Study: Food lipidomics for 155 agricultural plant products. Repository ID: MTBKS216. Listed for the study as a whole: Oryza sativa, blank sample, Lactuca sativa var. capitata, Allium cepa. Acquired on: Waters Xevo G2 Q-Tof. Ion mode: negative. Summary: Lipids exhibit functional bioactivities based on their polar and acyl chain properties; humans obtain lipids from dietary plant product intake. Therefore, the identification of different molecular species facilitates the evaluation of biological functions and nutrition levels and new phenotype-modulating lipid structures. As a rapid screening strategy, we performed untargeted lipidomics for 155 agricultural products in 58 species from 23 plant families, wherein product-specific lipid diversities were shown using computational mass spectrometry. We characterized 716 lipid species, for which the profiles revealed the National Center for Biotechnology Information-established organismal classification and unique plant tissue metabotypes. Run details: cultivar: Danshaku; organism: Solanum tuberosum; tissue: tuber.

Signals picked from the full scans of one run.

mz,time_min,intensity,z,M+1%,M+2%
154.064,0.28,3.1e2,-,-,-
109.044,0.28,2.5e2,-,-,-
164.037,0.28,1.6e2,-,-,-
114.025,0.28,1.3e2,-,-,-
100.930,0.29,4.6e2,-,-,-
157.038,0.29,3.4e2,-,-,-
351.070,0.29,2.1e2,-,-,-
136.050,0.29,2.1e2,-,-,-
127.002,0.29,1.8e2,-,-,-
299.096,0.29,2.1e2,-,-,-
255.029,0.29,2.0e2,-,-,-
285.079,0.29,4.3e2,-,-,-
128.035,0.29,2.8e2,-,-,-
222.793,0.29,1.4e2,-,-,-
898.513,0.30,2.3e2,-,-,-
353.091,0.31,3.7e2,-,-,-
134.046,0.31,3.5e2,-,-,-
164.032,0.31,1.1e2,-,-,-
142.883,0.31,1.4e2,-,-,-
377.087,0.32,3.5e2,-,-,-
107.023,0.32,2.2e2,-,-,-
914.490,0.32,2.3e2,-,-,-
148.049,0.32,2.0e2,-,-,-
187.945,0.32,2.1e2,-,-,-
191.017,0.32,2.0e2,-,-,-
216.018,0.32,1.6e2,-,-,-
109.040,0.33,3.6e2,-,-,-
322.715,0.33,4.3e2,-,-,-
145.052,0.33,2.0e2,-,-,-
132.869,0.34,1.3e2,-,-,-
197.810,0.35,4.3e2,-,-,-
206.976,0.35,3.0e2,-,-,-
187.861,0.35,2.2e2,-,-,-
221.838,0.36,4.3e2,-,-,-
160.843,0.36,2.2e2,-,-,-
930.480,0.36,2.0e2,-,-,-
146.962,0.36,1.7e2,-,-,-
134.863,0.36,1.1e2,-,-,-
259.815,0.37,2.0e2,-,-,-
261.897,0.37,1.4e2,-,-,-
